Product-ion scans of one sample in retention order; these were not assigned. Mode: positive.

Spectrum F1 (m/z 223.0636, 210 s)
1. 209.0135/598
2. 173.5214/999
3. 150.0519/160
4. 107.2669/160
5. 63.0959/139
6. 58.1599/133
7. 51.3100/131

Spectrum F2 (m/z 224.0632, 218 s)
1. 209.0124/218
2. 190.9307/110
3. 174.2811/111
4. 173.5282/694
5. 173.5184/999
6. 106.4040/105
7. 83.8318/122
8. 70.6320/112
9. 67.8290/119
10. 60.5738/120

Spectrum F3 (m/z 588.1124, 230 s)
1. 340.0335/727
2. 339.0259/663
3. 322.0237/999
4. 303.0077/167
5. 291.0069/169
6. 289.9992/84
7. 262.0045/200
8. 250.0024/375
9. 248.9945/411
10. 136.0629/505

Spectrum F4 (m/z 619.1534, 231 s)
1. 392.0291/130
2. 352.0598/553
3. 342.0744/491
4. 324.0620/999
5. 264.0417/172
6. 246.0300/867
7. 234.0312/145
8. 220.0147/150
9. 189.0079/154
10. 110.9761/179

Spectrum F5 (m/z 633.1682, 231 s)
1. 627.8243/36
2. 268.1042/495
3. 207.1183/31
4. 136.0619/999
5. 104.8621/30

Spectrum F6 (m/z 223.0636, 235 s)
1. 211.8650/520
2. 209.0126/999
3. 207.9593/497
4. 159.8659/477
5. 72.0409/597
6. 52.9617/501

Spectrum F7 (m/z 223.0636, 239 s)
1. 209.0132/999
2. 106.0690/265
3. 99.0907/232
4. 91.0581/275
5. 69.0764/244
6. 55.0045/233

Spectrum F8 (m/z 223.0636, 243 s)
1. 209.0130/264
2. 192.5010/175
3. 173.5265/999
4. 173.5171/494
5. 155.2573/144
6. 123.3381/143
7. 99.1309/158
8. 91.0581/168
9. 86.2610/155
10. 52.6957/142

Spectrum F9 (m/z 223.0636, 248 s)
1. 217.8575/748
2. 209.0125/999
3. 177.1568/716
4. 170.8608/951
5. 99.0240/729
6. 59.9040/787

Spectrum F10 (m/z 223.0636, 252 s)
1. 209.0134/999
2. 187.2340/218
3. 120.0890/260
4. 79.9828/210
5. 59.9326/231

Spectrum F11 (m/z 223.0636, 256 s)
1. 209.0127/999
2. 186.7739/301
3. 133.8648/258
4. 111.9247/385
5. 110.9645/315
6. 106.0349/276

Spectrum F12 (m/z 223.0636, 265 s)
1. 209.0131/999
2. 149.0249/574
3. 136.9508/670
4. 114.9135/664

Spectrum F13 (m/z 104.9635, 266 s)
1. 96.9960/112
2. 95.0499/84
3. 95.0161/166
4. 93.0372/32
5. 91.0576/999
6. 90.9482/30
7. 81.0010/157
8. 79.0216/25
9. 77.9472/27
10. 64.0703/20

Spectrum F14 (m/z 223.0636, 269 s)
1. 219.1696/559
2. 209.0130/999
3. 205.1376/582
4. 177.0683/572
5. 94.9458/648
6. 94.8582/539
7. 85.0981/687
8. 56.0666/556

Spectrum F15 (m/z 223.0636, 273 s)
1. 209.0126/970
2. 165.0129/999
3. 164.0853/907
4. 136.9886/984

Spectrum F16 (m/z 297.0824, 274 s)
1. 283.0328/999
2. 267.0010/776
3. 208.2343/145
4. 162.9047/154
5. 131.9747/156
6. 121.9525/146
7. 77.9515/154
8. 76.9719/139
9. 70.9944/173
10. 50.0157/159

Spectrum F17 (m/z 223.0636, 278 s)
1. 209.0124/999
2. 177.1269/912
3. 103.9272/657
4. 92.9547/586

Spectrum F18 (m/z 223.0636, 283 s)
1. 209.0133/293
2. 173.5246/999
3. 173.5157/159
4. 116.4823/78
5. 108.1928/69
6. 103.8976/68
7. 101.5076/75
8. 90.4071/66
9. 62.3801/76
10. 52.6978/87

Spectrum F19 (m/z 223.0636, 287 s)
1. 209.0131/321
2. 178.6425/85
3. 173.5257/999
4. 173.5168/266
5. 128.7068/84
6. 126.5942/90
7. 104.3183/84
8. 103.9001/94
9. 66.0508/86
10. 57.5325/98

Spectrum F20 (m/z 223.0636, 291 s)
1. 209.0132/999
2. 85.9209/626
3. 85.0263/644
4. 81.8932/737

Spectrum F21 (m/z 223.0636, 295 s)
1. 173.5266/999
2. 173.5180/809
3. 125.3844/463
4. 96.4793/516
5. 91.2729/475
6. 80.6154/474
7. 76.2105/587
8. 66.6599/493
9. 63.2237/470
10. 52.7120/454

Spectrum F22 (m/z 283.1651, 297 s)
1. 283.1656/818
2. 267.1022/38
3. 265.1584/37
4. 183.1129/999
5. 134.0976/142
6. 119.1269/37
7. 114.9619/45
8. 101.0606/341
9. 83.0611/875
10. 72.9238/36

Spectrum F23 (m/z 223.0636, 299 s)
1. 209.0129/999
2. 182.8882/699
3. 89.9461/759
4. 66.9081/694

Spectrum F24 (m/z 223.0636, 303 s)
1. 209.0123/201
2. 175.7162/169
3. 173.5220/999
4. 106.1933/189
5. 102.5609/200
6. 74.3681/185
7. 60.0136/185

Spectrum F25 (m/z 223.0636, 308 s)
1. 209.0126/999
2. 147.1799/641
3. 105.1423/527
4. 93.1080/545
5. 67.0235/584
6. 63.0156/502
7. 56.9994/498

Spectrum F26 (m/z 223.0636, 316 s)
1. 217.9748/999
2. 211.1350/839
3. 113.9835/807
4. 94.1039/871
5. 82.8747/791
6. 77.9477/760

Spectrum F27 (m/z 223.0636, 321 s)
1. 209.0130/94
2. 204.4361/82
3. 191.3277/69
4. 173.5217/999
5. 137.3732/69
6. 112.2286/65
7. 85.5589/74
8. 83.0337/61
9. 78.3539/78
10. 75.6701/70

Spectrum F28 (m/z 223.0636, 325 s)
1. 209.0125/157
2. 199.2933/147
3. 173.5277/764
4. 173.5181/999
5. 138.5207/125
6. 131.2726/128
7. 94.2600/129
8. 81.0718/124
9. 72.3542/132
10. 68.8093/126

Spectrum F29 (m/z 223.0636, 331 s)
1. 209.0131/999
2. 205.0824/904
3. 163.8197/859
4. 119.8929/803
5. 116.8549/764
6. 110.0399/912

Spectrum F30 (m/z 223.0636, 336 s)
1. 209.0127/956
2. 119.8605/859
3. 119.8552/999
4. 93.8911/858
5. 62.0402/854

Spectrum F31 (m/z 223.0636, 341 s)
1. 155.8626/939
2. 121.9661/866
3. 101.1162/999

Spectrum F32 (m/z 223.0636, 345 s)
1. 209.0130/143
2. 173.5240/999
3. 156.9491/127
4. 98.7048/151
5. 77.0647/132
6. 58.1055/127
7. 51.1247/119

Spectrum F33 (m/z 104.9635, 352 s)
1. 96.9953/224
2. 95.0497/41
3. 95.0162/289
4. 93.0373/130
5. 93.0343/26
6. 91.0576/999
7. 81.0009/181
8. 79.0215/35

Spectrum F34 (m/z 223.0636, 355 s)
1. 209.0141/839
2. 163.9297/851
3. 144.1365/924
4. 141.1100/905
5. 95.0820/894
6. 58.0226/787
7. 54.0793/726
8. 50.9275/999

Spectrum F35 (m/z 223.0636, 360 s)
1. 176.5144/90
2. 173.5225/999
3. 164.4594/108
4. 148.8183/95
5. 100.9591/98
6. 73.3658/89
7. 63.4465/97
8. 51.7685/93

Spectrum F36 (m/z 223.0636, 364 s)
1. 209.0131/999
2. 149.0240/559
3. 137.1779/591
4. 137.1713/580
5. 109.0766/585
6. 84.9602/827
7. 53.0467/622

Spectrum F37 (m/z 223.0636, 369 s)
1. 173.5222/999
2. 145.8403/103
3. 119.2344/116
4. 102.5761/123
5. 94.8102/117
6. 91.3675/103
7. 84.9603/190
8. 78.6850/105
9. 63.6803/143
10. 56.6547/99

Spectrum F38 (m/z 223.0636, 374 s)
1. 193.8112/830
2. 166.8433/741
3. 163.9909/838
4. 93.9276/937
5. 84.9601/999

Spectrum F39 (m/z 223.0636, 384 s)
1. 199.2619/88
2. 173.5238/999
3. 149.0244/89
4. 137.7914/97
5. 127.8390/81
6. 119.2143/87
7. 84.9602/90
8. 57.2304/86
9. 53.2346/81
10. 52.8632/91

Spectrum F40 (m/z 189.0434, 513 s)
1. 180.1218/54
2. 105.1057/50
3. 100.8638/50
4. 90.0043/54
5. 84.9600/999

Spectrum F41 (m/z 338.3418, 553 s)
1. 297.1011/609
2. 293.1081/39
3. 279.0905/999
4. 253.1127/53
5. 203.9310/38
6. 141.1763/39
7. 54.0309/34

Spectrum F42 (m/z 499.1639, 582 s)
1. 277.0749/510
2. 259.0640/436
3. 251.0590/360
4. 185.0121/638
5. 161.0122/442
6. 158.9641/463
7. 143.0017/999
8. 124.9920/619
9. 98.9762/564
10. 90.9769/510

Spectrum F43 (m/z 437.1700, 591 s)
1. 437.1714/864
2. 384.8115/43
3. 303.1205/999
4. 243.1002/52
5. 226.8798/42
6. 90.9771/185

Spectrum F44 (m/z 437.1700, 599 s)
1. 437.1728/999
2. 406.8243/50
3. 384.9079/45
4. 303.1228/66
5. 259.0951/54
6. 196.0871/49
7. 166.1353/44
8. 152.1519/50
9. 128.9809/49
10. 90.9774/105

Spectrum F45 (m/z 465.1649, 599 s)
1. 465.1644/999
2. 384.8668/61
3. 302.8261/37
4. 157.1868/43
5. 143.0453/38
6. 92.8649/37
7. 90.9772/67
8. 62.9690/38

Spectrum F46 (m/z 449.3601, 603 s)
1. 449.3606/999
2. 384.8443/92
3. 384.8135/66
4. 326.8386/64
5. 309.2063/271
6. 265.7180/70
7. 220.8853/66
8. 185.9311/64
9. 90.9772/93
10. 80.0048/64

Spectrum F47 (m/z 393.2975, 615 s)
1. 393.2998/856
2. 385.7061/666
3. 232.9295/999
4. 121.9525/485
5. 51.9779/557

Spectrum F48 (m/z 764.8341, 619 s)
1. 696.0938/36
2. 357.6695/38
3. 288.9223/999
4. 226.9533/44
5. 220.9365/281
6. 190.9615/37
7. 158.9650/73
8. 90.9775/141
9. 73.9812/36
10. 66.9320/36

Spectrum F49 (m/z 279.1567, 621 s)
1. 232.9296/86
2. 219.0570/513
3. 204.9349/116
4. 201.0464/141
5. 186.9241/99
6. 176.9389/157
7. 158.9290/170
8. 149.0235/999
9. 84.9604/174
10. 80.9486/124

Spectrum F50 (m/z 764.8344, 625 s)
1. 736.6946/39
2. 304.9402/48
3. 288.9221/999
4. 226.9525/47
5. 220.9344/340
6. 158.9650/56
7. 118.0974/33
8. 90.9776/192
9. 65.9975/30

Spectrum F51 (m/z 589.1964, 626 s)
1. 589.1970/999
2. 385.6581/36
3. 272.7300/27
4. 90.9772/89

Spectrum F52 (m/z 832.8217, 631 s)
1. 385.6804/49
2. 288.9222/999
3. 265.7903/40
4. 261.3105/44
5. 220.9361/204
6. 201.8654/40
7. 168.1518/44
8. 141.9140/45
9. 90.9773/79
10. 51.9165/42

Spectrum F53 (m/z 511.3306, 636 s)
1. 361.1907/55
2. 357.1960/62
3. 344.1827/70
4. 343.1794/776
5. 325.1687/248
6. 221.0334/285
7. 217.0383/77
8. 203.0228/999
9. 185.0122/334
10. 90.9769/104

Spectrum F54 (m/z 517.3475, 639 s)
1. 450.3661/109
2. 449.3607/999
3. 425.1080/35
4. 309.2055/77
5. 265.7167/36
6. 241.1114/34
7. 158.9650/47
8. 149.0847/38
9. 120.0824/34
10. 90.9775/194

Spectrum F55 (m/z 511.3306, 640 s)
1. 361.1898/81
2. 357.1950/67
3. 344.1828/61
4. 343.1794/837
5. 325.1686/228
6. 221.0335/244
7. 217.0387/66
8. 203.0228/999
9. 185.0122/333
10. 90.9767/58

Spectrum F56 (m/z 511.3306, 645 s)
1. 361.1902/102
2. 357.1951/56
3. 344.1826/72
4. 343.1793/841
5. 325.1691/267
6. 221.0334/303
7. 217.0383/100
8. 203.0228/999
9. 185.0123/315
10. 90.9770/104

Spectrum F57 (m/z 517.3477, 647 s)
1. 486.8775/60
2. 464.5260/64
3. 449.3600/999
4. 309.2054/117
5. 264.2480/62
6. 216.2716/66
7. 158.9653/118
8. 150.8085/72
9. 90.9774/318
10. 61.0108/58

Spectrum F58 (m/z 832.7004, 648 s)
1. 449.3641/81
2. 407.3355/32
3. 406.3295/595
4. 361.3292/68
5. 360.3239/999
6. 288.9221/280
7. 220.9366/88
8. 90.9773/33

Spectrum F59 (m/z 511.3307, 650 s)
1. 361.1931/67
2. 357.1971/38
3. 344.1841/59
4. 343.1794/886
5. 325.1690/266
6. 235.0507/38
7. 221.0334/349
8. 203.0227/999
9. 185.0123/311
10. 90.9774/161

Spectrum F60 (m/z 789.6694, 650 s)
1. 648.5314/252
2. 602.2299/242
3. 519.6945/260
4. 406.3322/387
5. 374.4621/226
6. 367.2978/262
7. 360.3276/999
8. 346.2372/224
9. 208.0169/244
10. 94.8786/242

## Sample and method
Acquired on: Thermo Fusion
Run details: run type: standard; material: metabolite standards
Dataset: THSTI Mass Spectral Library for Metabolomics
